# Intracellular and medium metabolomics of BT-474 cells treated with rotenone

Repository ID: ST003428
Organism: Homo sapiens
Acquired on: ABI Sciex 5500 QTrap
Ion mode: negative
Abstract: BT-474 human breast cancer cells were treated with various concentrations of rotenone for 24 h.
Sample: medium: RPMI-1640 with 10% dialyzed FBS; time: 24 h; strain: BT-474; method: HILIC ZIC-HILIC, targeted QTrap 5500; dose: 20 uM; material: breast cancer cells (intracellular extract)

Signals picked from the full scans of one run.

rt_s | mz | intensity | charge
298 | 78.960 | 1.7e5 | -
298 | 408.011 | 1.1e4 | -
299 | 408.011 | 1.5e4 | -
301 | 78.960 | 2.3e5 | -
304 | 78.960 | 1.7e5 | -
304 | 408.011 | 9.9e3 | -
306 | 78.960 | 1.1e5 | -
310 | 408.011 | 2.7e3 | -
317 | 87.009 | 1.9e4 | -
317 | 78.960 | 5.5e2 | -
319 | 78.960 | 2.1e3 | -
319 | 408.011 | 9.0e2 | -
320 | 408.011 | 1.2e3 | -
324 | 78.960 | 4.5e3 | -
324 | 408.011 | 2.3e3 | -
325 | 78.960 | 7.6e3 | -
329 | 78.960 | 3.3e4 | -
329 | 408.011 | 1.2e4 | -
331 | 78.960 | 8.7e4 | -
331 | 408.011 | 2.3e4 | -
334 | 78.960 | 1.6e5 | -
337 | 78.960 | 1.6e5 | -
337 | 408.011 | 6.0e4 | -
338 | 408.011 | 5.7e4 | -
340 | 78.960 | 1.2e5 | -
341 | 408.011 | 4.4e4 | -
343 | 78.960 | 4.8e4 | -
349 | 78.960 | 9.9e3 | -
349 | 408.011 | 5.2e3 | -
351 | 78.960 | 8.5e3 | -
353 | 78.960 | 7.5e3 | -
355 | 78.960 | 4.6e3 | -
358 | 78.960 | 5.7e3 | -
358 | 78.960 | 2.4e3 | -
359 | 408.011 | 1.6e3 | -
367 | 272.900 | 4.4e5 | -
367 | 408.011 | 2.5e3 | -
368 | 78.960 | 3.1e4 | -
369 | 78.960 | 3.1e4 | -
372 | 120.012 | 4.1e4 | -
374 | 78.960 | 1.3e4 | -
375 | 408.011 | 1.5e4 | -
377 | 78.960 | 7.0e4 | -
378 | 88.040 | 5.2e6 | -
380 | 88.040 | 5.7e6 | -
380 | 408.011 | 5.3e4 | -
383 | 78.960 | 1.5e5 | -
384 | 102.056 | 1.3e7 | -
384 | 128.035 | 6.3e6 | -
384 | 88.040 | 4.1e6 | -
384 | 408.011 | 5.4e4 | -
385 | 78.960 | 1.4e5 | -
388 | 408.011 | 3.5e4 | -
390 | 79.957 | 8.5e6 | -
391 | 78.960 | 3.2e4 | -
394 | 78.960 | 5.0e2 | -
397 | 88.040 | 5.1e6 | -
397 | 408.011 | 2.9e3 | -
399 | 115.004 | 1.5e6 | -
399 | 78.960 | 5.7e3 | -
401 | 88.040 | 4.6e6 | -
401 | 115.004 | 1.1e6 | -
402 | 87.009 | 1.5e4 | -
406 | 74.007 | 2.0e3 | -
407 | 78.960 | 3.4e3 | -
411 | 71.014 | 4.6e4 | -
412 | 408.011 | 1.1e3 | -
414 | 73.033 | 4.7e4 | -
415 | 78.960 | 2.1e3 | -
416 | 99.009 | 6.0e3 | -
418 | 120.012 | 3.3e4 | -
420 | 71.014 | 4.7e4 | -
420 | 408.011 | 4.9e2 | -
426 | 71.014 | 5.7e4 | -
431 | 78.960 | 1.9e3 | -
432 | 120.012 | 4.9e5 | -
432 | 74.007 | 1.5e5 | -
433 | 408.011 | 1.1e3 | -
436 | 78.960 | 3.3e3 | -
437 | 115.004 | 6.3e4 | -
439 | 78.960 | 3.1e3 | -
447 | 78.960 | 2.8e3 | -
449 | 115.004 | 3.5e6 | -
449 | 71.014 | 1.4e6 | -
450 | 71.014 | 3.3e5 | -
453 | 408.011 | 7.2e2 | -
460 | 408.011 | 5.1e2 | -
462 | 408.011 | 8.2e2 | -
476 | 408.011 | 8.8e2 | -
479 | 426.020 | 9.2e2 | -
480 | 408.011 | 1.8e3 | -
482 | 99.009 | 1.9e3 | -
487 | 408.011 | 9.6e2 | -
489 | 78.960 | 1.1e3 | -
499 | 71.014 | 5.5e4 | -
500 | 78.960 | 2.2e3 | -
524 | 78.960 | 8.6e2 | -
529 | 78.960 | 1.3e3 | -
531 | 111.009 | 7.6e5 | -
532 | 173.009 | 6.8e4 | -
534 | 408.011 | 8.0e1 | -
539 | 78.960 | 1.2e3 | -
558 | 78.960 | 1.4e3 | -
769 | 131.083 | 6.5e6 | -
769 | 156.078 | 4.8e5 | -
911 | 111.009 | 6.8e3 | -
916 | 173.009 | 5.5e3 | -
